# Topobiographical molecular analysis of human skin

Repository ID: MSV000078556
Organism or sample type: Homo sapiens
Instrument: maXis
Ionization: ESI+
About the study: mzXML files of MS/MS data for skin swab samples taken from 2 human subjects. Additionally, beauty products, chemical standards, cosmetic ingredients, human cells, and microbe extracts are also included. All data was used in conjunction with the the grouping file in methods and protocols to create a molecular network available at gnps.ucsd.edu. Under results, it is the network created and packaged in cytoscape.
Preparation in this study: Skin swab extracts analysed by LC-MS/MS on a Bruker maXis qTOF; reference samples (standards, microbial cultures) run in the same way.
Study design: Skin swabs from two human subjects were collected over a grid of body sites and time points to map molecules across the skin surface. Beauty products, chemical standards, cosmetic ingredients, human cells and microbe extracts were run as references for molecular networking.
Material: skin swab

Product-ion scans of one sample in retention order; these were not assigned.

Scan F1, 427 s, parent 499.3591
490.8588 999
493.3401 737
491.3575 555
497.3550 228
178.1156 220
392.7425 185
493.8423 155
494.3354 155
177.1101 151
221.1356 142
133.0855 138
491.8636 138
144.0716 116
309.1933 112
482.3445 112
98.9708 108
175.0986 108
411.2163 108
254.1378 103
371.7071 103
395.7378 103
421.2295 103
491.3134 103
232.1237 99
246.1435 99
295.6955 99
296.1846 99
350.2834 99

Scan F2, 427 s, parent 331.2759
149.0594 999
105.0332 368
313.2737 179
221.2273 104
125.1372 75
239.2365 72
250.1398 69
80.9741 67
259.2073 67
150.0645 64
174.1341 64
203.1792 64
265.2471 61
311.1844 61
140.1587 59
151.0998 59
290.0035 59
308.9066 59
155.1814 56
184.0711 56
152.1182 53
169.1953 53
325.2329 53
191.1072 51
209.1540 51
293.0280 51

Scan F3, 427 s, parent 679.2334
365.1339 999
337.1019 501
366.1377 173
338.1061 128
213.1147 91
677.4146 88
450.3083 83
677.3445 77
122.1103 72
575.4105 72
437.3077 69
677.4548 69
123.0767 67
383.2332 67
387.2370 67
642.8704 64
221.1267 61
291.2039 61
163.0786 59
189.0951 59
256.1785 59
367.1327 59
645.2974 59
677.2292 59
162.0975 56
324.1975 56
455.2198 56
659.2457 56

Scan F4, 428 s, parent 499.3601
490.8565 999
491.3588 443
493.3348 245
493.8339 224
491.8607 143
482.8366 99
177.1105 70
392.7457 62
482.3438 62
447.3304 59
197.2199 58
295.6853 51
494.3351 50
221.1371 48
317.7114 45
328.2610 44
328.6805 43
393.8022 43
497.3698 43
211.1340 41
327.7656 39
210.1126 37
243.1424 37
131.0746 36
222.1331 36
339.7184 36
384.2446 36

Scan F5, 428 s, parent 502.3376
499.3715 999
490.8562 628
493.8368 598
499.8702 526
491.3629 496
493.3331 462
491.8620 319
500.3701 234
333.1932 180
494.3391 160
155.0972 153
133.0860 132
177.1097 132
482.8430 129
134.0849 126
285.2759 126
393.2448 116
500.2672 102
497.6691 99
305.7350 95
499.4315 95
165.0930 92
298.1632 92
343.0760 92
149.0587 88
157.1068 88
384.7332 88
465.3352 88

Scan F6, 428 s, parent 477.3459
468.8425 999
469.3462 587
471.3203 382
469.8481 340
133.0857 272
471.8249 185
333.1823 112
472.3197 108
177.1104 103
370.7393 88
223.0903 79
470.3412 72
308.2186 65
168.1238 63
373.2083 63
458.4281 63
460.3265 63
470.8468 63
460.8275 61
111.0704 59
279.1573 59
461.3453 59
265.1046 56
286.2070 56
297.2326 56
320.1862 56
351.2180 56
122.0642 54

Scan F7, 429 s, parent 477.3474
468.8430 999
469.3458 563
471.3202 420
469.8427 375
471.8210 274
470.3430 250
370.7323 195
133.0837 180
177.1158 149
327.7619 134
373.2090 119
471.4776 113
252.1625 88
232.1222 82
458.3940 82
295.6887 79
320.1933 79
362.7155 79
333.1980 76
352.2658 76
427.2970 76
474.7166 73
228.1801 70
244.1543 70
329.2022 70
377.0620 70
393.8179 70
455.1774 70

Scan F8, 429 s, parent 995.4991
177.0895 999
201.1102 601
601.3187 504
377.1921 491
111.0428 443
977.5161 417
577.2955 410
777.4027 378
273.1696 352
473.2720 304
401.2149 291
578.3170 265
801.4221 259
129.0556 255
602.3244 236
673.3763 233
105.0320 181
873.4875 181
255.1593 178
378.1936 155
595.3118 149
183.1013 145
178.0945 139
202.1159 136
221.0745 133
256.1562 133
123.0425 126
778.4036 113

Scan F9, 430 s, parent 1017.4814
1013.5521 999
273.1686 827
427.2104 774
695.3621 762
201.1114 727
641.3160 715
799.3898 697
545.2327 620
495.2559 538
895.4725 484
1014.5428 473
599.2856 408
177.0895 390
111.0443 384
896.4743 372
546.2330 366
745.3392 366
378.2058 360
441.2112 349
101.0600 343
255.1614 331
377.1944 331
105.0329 313
423.1959 290
1015.5474 290
1015.6155 290
256.1602 266
996.5235 266

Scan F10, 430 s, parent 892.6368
875.6254 999
285.2810 432
876.6387 407
282.0915 321
465.3374 321
133.0924 308
222.1449 308
889.5488 308
170.1224 296
130.9654 284
277.1446 284
314.1845 284
418.3062 284
105.0648 271
507.2732 271
169.0997 259
171.1067 259
309.2108 259
318.1829 259
353.2143 259
506.1990 259
594.4127 259
795.5164 259
113.0593 247
153.0858 247
156.0619 247
421.1942 247
694.5988 247

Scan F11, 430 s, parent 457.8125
449.3090 999
446.8295 903
455.3412 728
449.8118 387
447.3332 341
447.8307 294
455.8384 291
450.3147 251
439.3547 215
133.0849 195
325.2885 195
333.1888 182
348.7187 165
351.1989 156
177.1134 149
289.1589 146
210.1138 139
340.2095 139
295.6784 136
349.2163 132
285.2739 129
309.1898 129
245.1215 126
447.1580 109
174.1053 99
271.1469 96
277.1578 96
342.6968 96

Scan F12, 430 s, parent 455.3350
446.8311 999
449.3094 372
447.3352 303
447.8358 255
449.8073 234
348.7177 141
340.2060 135
447.4565 125
141.1114 112
448.3322 109
133.0841 106
298.1674 106
351.1945 106
421.3456 96
121.0996 93
438.3291 93
439.3536 93
117.0707 82
436.3739 82
350.2686 77
400.3192 77
435.3018 77
111.0767 74
307.2595 74
218.1978 72
340.7166 72
97.0616 69
453.3221 69

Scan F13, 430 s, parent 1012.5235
177.0906 999
201.1129 814
105.0348 546
255.1531 546
273.1674 536
895.4607 463
377.1978 371
401.2169 360
599.2903 350
641.3130 350
799.3800 340
745.3400 330
416.4215 309
897.6146 288
95.0526 268
101.0605 268
149.0272 268
730.7032 268
325.2687 258
359.2747 258
106.0330 247
175.0746 247
178.0900 247
632.9429 247
695.3698 247
202.1133 237
311.0805 237
321.0727 237

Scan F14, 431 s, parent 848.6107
831.6012 999
832.6005 972
133.0868 718
285.2810 352
329.2969 275
807.9926 225
178.1290 211
175.0995 204
97.1047 197
311.1893 190
320.1935 190
351.1920 190
629.0326 190
696.0197 190
487.7661 183
225.1868 176
846.5117 176
131.0705 169
142.1215 169
199.1048 169
373.3266 169
833.5931 169
125.0921 162
177.1122 162
307.1760 162
397.2362 162
511.5902 162
748.5410 162

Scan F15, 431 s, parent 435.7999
427.2954 999
425.3192 453
427.7996 449
425.8243 397
329.1862 313
210.1184 237
424.8202 229
433.8369 201
426.3233 197
428.2930 189
318.1942 169
421.3437 156
133.0794 148
346.7204 148
401.3447 144
142.0149 140
354.1472 140
418.3363 140
399.3304 136
261.1393 132
352.1746 128
371.2206 128
417.3401 128
166.0883 120
426.7997 120
199.1228 116
254.1465 116
416.3061 116

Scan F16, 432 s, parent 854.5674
850.6370 999
444.1739 397
377.2011 385
851.5026 349
177.0918 313
313.2831 313
507.2822 313
281.0607 301
670.4677 289
395.3069 277
405.2391 277
133.0860 265
227.0883 265
227.1242 265
299.2206 265
315.1835 265
323.2174 265
401.2387 265
599.0754 265
282.0482 253
425.3460 253
147.1184 241
201.0453 241
221.1090 241
337.1545 241
362.1937 241
387.1979 241
474.2707 241

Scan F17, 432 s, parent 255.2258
219.2097 999
237.2199 802
135.1159 668
139.1119 521
163.1482 441
123.1145 374
121.1013 346
149.1311 311
153.1261 309
167.1426 307
111.0793 290
95.0835 277
125.0963 240
150.1335 223
220.2127 221
177.1639 201
238.2234 197
181.1590 190
97.0638 184
157.1227 149
115.0754 141
113.0965 125
109.0986 123
136.1195 117
97.1013 115
137.1322 115
111.1180 112
101.0580 110

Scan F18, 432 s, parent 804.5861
787.5768 999
788.5834 275
789.5932 165
475.3408 132
801.5011 132
311.1879 129
285.2766 121
293.1792 114
309.1785 114
640.0081 103
801.4673 103
548.4016 99
801.5477 99
131.0701 95
133.0860 95
442.2652 95
507.2867 95
784.9171 95
424.7844 92
798.0616 92
107.0509 88
255.1677 88
107.0838 84
198.2249 84
248.1377 84
297.1856 84
329.3023 84
447.3105 84

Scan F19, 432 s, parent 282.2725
247.2416 999
265.2505 738
135.1187 399
111.1163 389
266.2542 355
248.2453 283
142.1215 258
149.1317 245
153.1275 242
243.2317 223
125.0964 188
121.0997 185
167.1405 182
114.0906 179
107.0840 176
163.1461 173
198.1857 157
177.1606 151
97.1003 141
100.0741 138
123.1161 138
191.1792 135
223.2398 135
139.1451 126
128.1075 122
137.1309 122
184.1685 122
129.1116 119

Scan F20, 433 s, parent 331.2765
149.0594 999
239.2338 602
313.2733 576
105.0316 202
150.0626 164
240.2376 147
125.1329 138
257.2432 138
109.1011 117
123.1139 105
314.2738 100
106.0351 95
311.1834 93
151.1487 86
275.2537 83
211.1196 69
139.1486 62
127.1462 57
151.0681 57
119.9820 52
167.1482 52
229.0459 52
258.2509 52
132.9776 50
137.1271 50
138.1345 50
141.1649 50
157.1567 50

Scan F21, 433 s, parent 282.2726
265.2520 999
247.2410 879
121.0993 421
135.1150 364
243.2302 351
163.1487 347
149.1316 342
142.1217 325
114.0914 308
266.2544 274
139.1112 242
111.1158 240
177.1629 238
198.1834 237
248.2442 225
184.1675 218
137.1325 199
240.2294 195
191.1806 169
109.1014 158
151.1471 158
125.0941 148
170.1547 148
223.2048 137
111.0798 131
97.1011 128
125.1313 124
128.1060 124

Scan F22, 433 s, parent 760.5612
743.5499 999
744.5543 263
177.1097 199
329.3003 194
745.5532 176
133.0848 107
219.1202 107
267.1777 99
353.2519 87
285.2734 84
744.6570 84
700.5382 77
719.4103 77
197.2232 75
471.3355 75
547.3444 75
353.2130 70
513.0439 70
757.4692 70
442.2779 65
464.7589 65
155.0874 62
117.0907 60
221.1391 60
432.0767 60
672.9774 60
681.5093 60
758.5062 60

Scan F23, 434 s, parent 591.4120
411.3618 999
412.3654 285
429.3708 118
413.3686 93
430.3740 55
211.1469 22

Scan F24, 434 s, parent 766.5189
762.5834 999
763.5945 563
745.5478 487
606.3826 410
194.0291 384
593.3569 333
215.0843 320
320.6919 320
121.0953 295
163.1472 295
196.2091 295
307.3434 295
419.2300 295
444.2704 295
744.9391 295
205.1367 282
282.0483 282
369.2353 282
171.0210 269
186.0836 269
341.1750 269
441.2541 269
483.3328 269
532.4166 269
591.2907 269
153.0884 256
155.0181 256
393.2976 256

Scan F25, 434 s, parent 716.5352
699.5239 999
700.5264 353
133.0845 281
285.2779 216
177.1123 174
701.5288 152
329.3041 149
221.1378 103
503.3049 99
337.0999 97
309.1872 95
265.1634 94
397.2393 80
131.0726 73
241.2520 73
353.2149 67
459.2751 55
197.2206 51
713.4703 51
178.1138 47
479.3923 47
611.4598 47
655.4931 47
177.0896 45
327.1966 45
373.3351 42
418.3592 42
675.3782 40

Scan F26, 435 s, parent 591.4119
411.3605 999
412.3642 299
429.3731 91
413.3661 85
145.1005 31
157.1012 31
147.1141 30
430.3755 30
107.0484 26
107.0851 24
121.1016 23

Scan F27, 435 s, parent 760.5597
743.5491 999
744.5583 804
539.4170 682
133.0890 658
145.1021 658
120.0822 634
333.2053 634
469.3002 609
646.4496 609
161.9609 585
219.1533 585
313.2198 585
427.2261 560
620.3069 560
701.8384 560
214.1958 536
235.1277 536
285.2695 536
353.2164 536
624.0610 536
177.1055 512
197.2213 512
221.1416 512
271.1731 512
455.3515 512
463.2983 512
591.4549 512
613.4048 512

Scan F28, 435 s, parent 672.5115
655.4942 999
656.4986 484
329.3023 228
459.2777 202
133.0853 151
285.2784 142
163.0735 122
177.1107 111
221.1371 97
656.5580 97
441.2646 85
657.5051 85
265.1682 83
611.4698 83
637.3425 83
131.0678 80
366.1418 77
117.0858 71
149.0588 68
354.2202 68
397.3216 68
453.3131 68
460.3011 68
642.3565 68
126.0925 65
331.2013 65
403.3098 65
142.0670 63

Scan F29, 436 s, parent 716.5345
699.5193 999
241.2526 460
700.5287 368
133.0853 263
105.0342 237
177.0902 224
177.1097 224
512.4263 224
191.0989 204
701.5475 197
219.1415 191
263.2304 184
203.1821 178
265.1642 171
391.7650 171
461.2932 171
472.2939 171
375.1880 164
398.2453 158
505.4031 158
568.6913 158
603.5117 158
330.3117 151
497.3188 151
695.4269 151
289.2084 145
472.2507 145
559.2201 145

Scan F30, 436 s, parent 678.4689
365.1341 999
337.1006 386
366.1382 237
674.5306 153
675.5324 151
367.1414 93
338.1109 80
675.4766 78
612.8816 58
203.0744 54
216.1176 54
291.0506 52
292.1642 52
227.1601 50
230.1062 47
363.2045 47
149.0587 45
167.1045 45
184.0750 45
213.1263 45
223.1714 45
262.1187 45
337.1436 45
347.7243 45
370.2213 45
391.2772 45
396.2323 45
572.3432 45

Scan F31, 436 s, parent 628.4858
611.4697 999
612.4750 322
285.2819 174
415.2520 165
177.1114 118
309.1878 107
133.0829 102
221.1372 93
626.4111 90
161.1158 88
329.3031 88
117.0944 86
441.3320 86
625.4251 86
286.2862 74
241.2510 70
239.0707 65
277.8202 65
382.2258 63
265.1746 60
327.2043 60
614.4083 60
197.1096 58
316.2212 58
569.3790 58
614.4659 58
198.1017 56
207.1211 56

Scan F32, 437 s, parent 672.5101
655.4954 999
656.5030 497
329.3024 325
309.1943 277
657.4905 206
177.1084 201
265.1661 201
343.1527 196
121.0996 139
460.2826 139
285.2713 134
328.1690 124
665.9503 120
112.1164 110
199.1442 110
330.2896 110
337.0976 110
339.1142 110
479.3676 110
482.0703 110
568.1181 110
612.4756 110
105.0730 105
131.0713 105
133.0847 105
154.1356 105
163.0714 105
239.1446 105

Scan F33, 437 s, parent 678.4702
365.1353 999
337.1034 504
366.1425 149
335.2080 118
676.4477 115
338.1131 93
95.0875 70
313.2937 70
382.2649 68
255.1709 65
594.3790 65
142.1144 62
361.2119 62
442.2235 62
496.2333 62
548.2495 62
97.0969 59
263.0951 59
330.3083 59
674.5292 59
139.0898 56
159.1093 56
208.0600 56
210.1040 56
394.3352 56
514.4183 56
641.7924 56
669.9274 56

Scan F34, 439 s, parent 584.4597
567.4464 999
568.4478 354
133.0854 323
581.3627 248
285.2787 173
371.2268 160
177.1126 138
582.3619 93
569.4557 91
221.1389 89
283.1721 79
329.3037 67
265.1625 43
309.1872 43
330.3023 43
327.1996 41
286.2775 40
479.3939 35
523.4287 35
524.4376 35
232.0708 32
570.4495 32
372.2352 29
225.1226 28
373.3327 28
212.1203 27
223.0883 27
112.9621 26

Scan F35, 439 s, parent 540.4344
523.4183 999
524.4228 344
327.1999 177
133.0846 138
177.1107 123
285.2773 116
329.3033 85
525.4250 81
221.1370 56
328.2061 52
330.3039 43
435.3605 42
241.2510 40
265.1627 40
286.2781 33
309.1873 29
283.1729 26
178.1149 25
479.3925 24
222.1417 23
117.0899 22

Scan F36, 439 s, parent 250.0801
232.0753 999
203.0708 391
204.0773 174
233.0772 165
176.0629 109
169.0645 88
151.0573 86
177.0656 86
105.0297 77
121.0266 72
220.0794 71
207.0770 61
109.0992 57
139.0392 56
205.0824 56
234.0782 56
179.0597 53
149.1316 52
202.0646 48
206.0956 46
104.0463 43
122.0312 31
222.0960 31
150.0508 30
155.0428 30
145.0614 29
221.0729 27
170.0706 26

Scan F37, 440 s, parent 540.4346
523.4184 999
524.4221 277
327.2001 192
177.1108 142
133.0853 111
221.1387 85
285.2786 80
525.4254 59
329.3030 54
241.2504 46
283.1736 41
197.2264 35
328.2022 35
286.2812 35
265.1635 23

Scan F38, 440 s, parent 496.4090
479.3930 999
480.3975 270
283.1738 180
133.0850 120
285.2769 105
177.1117 83
329.3036 70
221.1378 53
481.3997 53
241.2485 45
239.1481 40
197.2270 35
284.1762 30
391.3404 29
330.3036 24
397.3690 22
482.4033 21
195.1209 21

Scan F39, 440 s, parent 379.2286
250.0856 999
232.0755 296
337.1642 147
337.1038 127
252.0831 124
377.2975 121
251.0858 119
203.0686 107
334.1578 102
204.0797 85
205.0796 79
176.0599 73
178.0785 73
317.1730 73
95.0836 71
128.9821 68
139.0569 68
340.1510 68
169.0764 65
289.1273 65
177.0637 59
227.0672 59
245.2242 59
326.2089 59
125.1298 56
233.0804 56
269.0915 56
300.2153 56

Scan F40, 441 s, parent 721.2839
177.0888 999
365.1356 811
105.0328 792
107.0817 698
378.2021 603
377.1921 584
719.4495 547
454.2405 528
255.2121 509
578.3043 490
637.4376 490
190.0450 471
245.0748 471
413.3842 471
106.0351 434
339.1800 434
579.3088 434
678.8799 434
270.2342 415
326.0760 415
379.2204 415
405.3430 415
413.2427 415
437.2411 415
121.0646 396
201.1073 396
217.0773 396
366.1356 396

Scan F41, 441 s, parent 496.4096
479.3929 999
480.3956 311
283.1749 218
177.1120 133
285.2781 106
133.0845 100
329.3039 65
481.3976 53
221.1356 47
286.2819 39
197.2251 33
284.1767 33
435.3677 28
265.1635 23

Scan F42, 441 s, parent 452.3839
435.3669 999
239.1478 273
436.3701 185
133.0848 126
285.2777 86
437.3816 64
177.1127 59
395.3650 59
369.2945 55
413.3735 46
151.0964 43
329.3040 41
221.1372 36
141.1136 34
286.2798 34
370.3035 34
241.2506 31
121.0996 30
134.0873 30
127.1470 29
240.1522 27
435.4720 27
197.2253 25
347.3133 23
438.3825 21

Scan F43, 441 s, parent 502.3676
438.1771 999
485.3496 920
110.0628 894
482.4027 815
367.1994 710
415.1676 710
376.7764 684
358.2241 631
458.2069 631
175.1483 605
356.2775 605
177.0876 578
229.2204 578
411.2769 578
441.8430 578
316.9359 552
499.9604 552
142.0836 526
365.1269 526
307.0470 500
335.2552 500
431.1761 500
483.1883 500
483.3806 500
484.6929 500
500.1783 500
469.3555 394
499.3717 368

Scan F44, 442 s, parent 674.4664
512.4280 999
514.4140 477
513.4332 357
365.1338 236
515.4100 206
494.4188 156
263.1788 127
149.0578 124
156.1036 124
163.0719 118
337.1009 109
94.0676 94
141.0545 91
448.9845 88
495.4135 88
177.1273 82
187.1101 82
105.0306 80
144.9839 80
97.0997 77
374.7377 77
108.0798 74
187.1481 74
109.0992 71
139.0945 71
387.2331 71
121.1018 68
296.2326 68

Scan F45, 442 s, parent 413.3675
395.3638 999
396.3633 375
411.3573 233
221.2214 227
241.1946 193
242.1950 153
161.1320 142
372.2325 142
149.0952 136
121.0252 131
149.1316 131
163.1472 131
233.1169 131
255.1708 131
287.1968 131
103.0590 125
125.1321 125
163.1141 125
233.2231 125
397.1772 125
97.1007 119
175.1431 119
216.1819 119
227.1781 119
381.3635 119
392.1745 119
151.1466 114
162.1304 114

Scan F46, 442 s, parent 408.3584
391.3400 999
195.1212 356
392.3448 299
133.0852 155
177.1112 126
393.3443 63
285.2784 60
196.1263 41
151.0938 36
251.0425 29
107.0694 28
183.0762 27
197.2263 22
329.2997 21

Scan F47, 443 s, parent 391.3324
195.1224 999
133.0849 364
251.0461 190
197.2265 145
177.1092 132
285.2815 129
151.0941 122
196.1257 110
178.1157 106
123.1164 87
241.2614 84
305.2937 84
377.3285 84
111.0809 81
111.1149 81
135.0906 81
126.1304 77
197.1298 77
269.0622 77
134.0872 74
347.3152 74
380.7037 74
107.0674 71
141.0923 68
141.1608 68
149.0210 68
183.1309 68
292.2322 68

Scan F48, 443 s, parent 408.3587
391.3403 999
195.1213 379
392.3436 209
133.0860 157
177.1126 150
285.2767 80
251.0455 61
178.1153 45
197.2261 45
393.3489 30
303.2958 27
151.0974 26
241.2464 24
196.1263 23
367.1907 22
329.3044 22

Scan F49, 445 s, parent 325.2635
285.2785 999
267.2730 536
304.2906 463
303.2896 365
311.2950 341
249.2569 317
161.0815 304
164.1466 304
139.1108 292
199.0262 292
272.2118 280
195.1803 268
155.1789 256
199.1609 256
268.2832 256
322.1173 256
111.1193 244
139.0053 231
286.2742 231
323.1923 231
247.2387 195

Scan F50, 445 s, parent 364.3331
151.0958 999
347.3139 319
332.3129 246
133.0845 237
107.0714 213
187.1562 213
285.1148 205
230.1393 197
267.2747 197
311.6768 188
323.1458 188
152.0966 180
163.0760 180
164.9679 180
117.0772 172
149.0199 172
243.0992 172
253.2549 172
355.2236 172
109.0991 164
203.0857 164
203.1084 164
217.0363 164
285.2760 164
327.2905 164
121.0383 156
130.9972 156
362.3524 156

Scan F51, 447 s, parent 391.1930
251.0453 999
252.0491 151
295.2578 104
152.0602 86
296.2563 67
177.1325 65
325.2004 65
269.0557 63
195.1231 61
175.0181 55
167.0350 51
349.1975 51
103.0529 49
149.0222 49
239.1228 49
308.1940 49
142.0953 47
114.1336 45
201.0554 45
129.0656 43
151.0533 43
211.2350 43
335.0875 43
381.2933 43
389.2817 43
131.0836 41
218.9795 41
252.0772 41
